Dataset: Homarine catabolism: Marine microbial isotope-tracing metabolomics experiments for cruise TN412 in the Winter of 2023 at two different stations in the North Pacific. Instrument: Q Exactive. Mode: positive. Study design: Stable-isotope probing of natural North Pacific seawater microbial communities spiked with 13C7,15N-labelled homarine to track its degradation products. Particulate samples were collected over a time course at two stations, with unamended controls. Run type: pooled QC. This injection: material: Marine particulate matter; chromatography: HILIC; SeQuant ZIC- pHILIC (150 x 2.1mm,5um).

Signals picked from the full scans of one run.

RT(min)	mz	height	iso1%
9.15	343.296	3.8e4	-
9.15	257.153	3.6e4	-
9.15	294.203	3.6e4	-
9.15	139.123	3.4e4	-
9.15	188.128	3.0e4	-
9.15	244.079	3.0e4	-
9.16	116.017	8.2e4	-
9.16	149.117	3.1e4	-
9.18	119.083	4.3e4	-
9.18	222.113	3.8e4	-
9.18	111.805	3.8e4	-
9.19	147.047	2.9e5	-
9.19	113.110	1.4e5	-
9.19	336.826	5.5e4	-
9.19	201.196	4.0e4	-
9.19	154.098	3.9e4	-
9.19	360.323	3.3e4	-
9.19	304.248	3.3e4	-
9.19	112.421	3.1e4	-
9.21	166.086	1.4e5	-
9.21	392.288	3.6e4	-
9.21	405.200	3.4e4	-
9.21	255.107	3.2e4	-
9.21	488.178	3.2e4	-
9.22	112.051	5.6e4	-
9.22	144.085	4.5e4	-
9.22	257.074	3.4e4	-
9.22	120.066	3.3e4	-
9.24	268.796	4.9e4	-
9.24	272.852	3.7e4	-
9.24	165.095	3.0e4	-
9.25	272.134	7.9e4	-
9.25	166.072	5.0e4	-
9.25	164.890	4.0e4	-
9.25	368.098	3.9e4	-
9.25	166.888	3.4e4	-
9.29	156.077	4.2e4	-
9.29	219.047	3.4e4	-
9.30	222.134	4.4e4	-
9.30	335.985	4.1e4	-
9.30	111.039	3.6e4	-
9.30	538.524	3.3e4	-
9.32	313.143	4.9e4	-
9.32	193.134	4.6e4	-
9.32	313.996	4.5e4	-
9.32	439.892	3.7e4	-
9.32	368.067	3.5e4	-
9.32	355.368	3.2e4	-
9.33	84.081	3.9e4	-
9.33	112.421	3.0e4	-
9.35	130.086	1.7e5	-
9.36	332.710	6.7e4	-
9.36	226.119	5.9e4	-
9.36	168.066	4.6e4	-
9.36	140.038	4.5e4	-
9.36	337.983	4.0e4	-
9.36	434.618	3.3e4	-
9.38	174.113	8.9e4	-
9.38	81.045	7.3e4	-
9.38	155.010	7.1e4	-
9.38	142.086	5.4e4	-
9.38	154.134	4.2e4	-
9.38	328.714	3.6e4	-
9.38	165.152	3.5e4	-
9.38	238.094	3.3e4	-
9.38	153.139	3.2e4	-
9.39	95.050	7.4e4	-
9.39	228.804	7.4e4	-
9.39	98.985	7.3e4	-
9.39	224.095	6.2e4	-
9.39	209.142	5.7e4	-
9.39	118.123	3.1e4	-
9.41	112.087	3.4e5	-
9.41	137.082	2.1e5	-
9.41	140.082	1.8e5	-
9.41	123.067	1.4e5	-
9.41	151.098	1.1e5	-
9.41	136.087	1.0e5	-
9.41	149.082	1.0e5	-
9.41	257.267	4.2e4	-
9.42	96.089	2.3e5	-
9.42	125.038	2.3e5	-
9.42	198.124	1.9e5	-
9.42	210.145	1.7e5	-
9.42	225.983	8.6e4	-
9.42	165.924	5.9e4	-
9.42	226.805	4.1e4	-
9.42	116.985	3.8e4	-
9.42	222.112	3.3e4	-
9.42	114.987	3.1e4	-
9.45	134.081	8.1e4	-
9.45	288.203	6.9e4	-
9.45	111.117	3.1e4	-
9.47	200.981	2.1e5	-
9.47	330.712	7.8e4	-
9.47	187.144	3.5e4	-
9.47	202.932	3.2e4	-
9.48	227.980	1.1e5	-
9.48	167.922	5.8e4	-
9.48	245.150	3.5e4	-
9.50	136.087	3.6e5	-
9.50	126.066	3.4e5	-
9.50	84.056	3.3e5	-
9.50	117.066	3.1e5	-
9.50	149.082	2.7e5	-
9.50	85.077	2.6e5	-
9.50	99.056	2.6e5	-
9.50	113.071	2.6e5	-
9.50	99.067	2.4e5	-
9.50	163.098	2.4e5	-
9.50	125.071	2.3e5	-
9.50	170.093	2.3e5	-
9.50	152.082	2.1e5	-
9.50	138.066	2.0e5	-
9.50	114.067	2.0e5	-
9.50	156.077	2.0e5	-
9.50	128.082	1.9e5	-
9.50	166.098	1.9e5	-
9.50	125.082	1.8e5	-
9.50	165.114	1.8e5	-
9.50	111.092	1.7e5	-
9.50	220.119	1.6e5	-
9.50	111.056	1.6e5	-
9.50	108.056	1.5e5	-
9.50	138.055	1.4e5	-
9.50	153.077	1.4e5	-
9.50	109.076	1.4e5	-
9.50	173.082	1.4e5	-
9.50	176.093	1.4e5	-
9.50	127.087	1.3e5	-
9.50	81.045	1.2e5	-
9.50	145.097	1.2e5	-
9.50	100.040	1.2e5	-
9.50	195.088	1.1e5	-
9.50	142.061	1.1e5	-
9.50	141.066	1.0e5	-
9.50	123.056	8.9e4	-
9.50	236.114	8.4e4	-
9.50	135.067	8.1e4	-
9.50	144.077	7.9e4	-
9.50	244.118	7.1e4	-
9.50	233.114	7.0e4	-
9.50	195.124	6.2e4	-
9.50	246.135	6.1e4	-
9.50	85.040	6.1e4	-
9.50	162.077	5.5e4	-
9.50	89.080	4.5e4	-
9.50	191.104	4.3e4	-
9.50	69.045	4.1e4	-
9.50	120.056	4.1e4	-
9.50	228.124	3.5e4	-
9.50	202.967	3.0e4	-
9.51	178.108	2.3e5	-
9.51	126.103	1.8e5	-
9.51	146.076	1.7e5	-
9.51	89.072	1.7e5	-
9.51	131.082	1.6e5	-
9.51	103.087	1.3e5	-
9.51	96.056	1.0e5	-
9.51	111.067	8.0e4	-
9.51	186.954	7.5e4	-
9.51	231.135	7.3e4	-
9.51	103.051	6.6e4	-
9.51	114.055	6.0e4	-
9.51	243.135	5.2e4	-
9.51	206.140	4.7e4	-
9.51	82.066	3.4e4	-
9.51	406.795	3.1e4	-
9.53	146.081	2.0e5	-
9.53	184.956	6.7e4	-
9.53	230.801	4.5e4	-
9.53	325.756	3.0e4	-
9.55	61.040	3.4e5	-
9.55	213.094	5.9e4	-
9.55	414.120	5.0e4	-
9.55	225.079	4.9e4	-
9.55	152.047	4.8e4	-
9.55	536.526	3.9e4	-
9.55	538.524	3.8e4	-
9.58	240.109	1.4e5	-
9.58	442.192	4.7e4	-
9.58	112.051	4.2e4	-
9.58	439.891	3.1e4	-
9.59	356.067	3.6e4	-
9.63	414.162	5.2e4	-
9.63	113.000	4.4e4	-
9.63	436.144	4.1e4	-
9.64	121.040	4.7e4	-
9.67	366.051	2.2e5	-
9.67	158.118	2.0e5	-
9.67	194.118	1.2e5	-
9.67	117.068	1.2e5	-
9.67	196.097	6.6e4	-
9.67	262.091	4.2e4	-
9.67	121.081	3.3e4	-
9.69	139.018	2.8e5	7
9.69	309.041	2.4e5	-
9.69	122.085	1.8e5	-
9.69	82.014	1.8e5	-
9.69	260.113	1.3e5	-
